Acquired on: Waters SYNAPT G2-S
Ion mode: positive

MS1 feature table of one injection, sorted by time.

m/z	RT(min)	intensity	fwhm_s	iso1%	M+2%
235.163	13.19	4.8e2	11	-	-
70.057	13.19	4.7e2	9	-	-
152.075	13.19	4.5e2	35	-	-
182.957	13.19	4.4e2	23	-	-
160.081	13.19	4.1e2	13	-	-
610.202	13.19	4.0e2	13	-	-
570.473	13.19	4.0e2	9	-	-
721.529	13.19	3.8e2	12	-	-
191.087	13.19	3.6e2	13	-	-
932.803	13.19	3.5e2	16	-	-
327.202	13.19	3.4e2	19	-	-
788.627	13.19	3.4e2	7	-	-
142.091	13.19	3.3e2	10	-	-
245.150	13.19	3.3e2	7	-	-
220.152	13.19	3.1e2	9	-	-
186.071	13.19	2.9e2	8	-	-
242.113	13.19	2.9e2	8	-	-
208.114	13.19	2.9e2	16	-	-
221.147	13.19	2.6e2	9	-	-
177.072	13.19	2.6e2	13	-	-
371.230	13.19	2.4e2	13	-	-
885.702	13.21	5.8e2	7	-	-
691.509	13.21	4.7e2	6	-	-
137.957	13.21	4.1e2	36	-	-
255.132	13.21	3.7e2	6	-	-
730.594	13.23	5.6e2	8	55	-
640.484	13.23	4.5e2	6	-	-
677.499	13.23	4.4e2	34	-	-
931.783	13.23	3.9e2	13	-	-
365.207	13.23	3.4e2	18	-	-
313.273	13.23	3.2e2	13	-	-
125.085	13.23	3.0e2	18	-	-
717.531	13.23	2.9e2	8	-	-
270.143	13.23	2.4e2	7	-	-
885.709	13.24	6.4e2	14	-	-
550.638	13.24	4.5e2	13	-	-
665.032	13.24	4.0e2	14	-	-
902.740	13.24	3.3e2	4	-	-
611.201	13.24	3.0e2	10	-	-
322.181	13.24	2.7e2	13	-	-
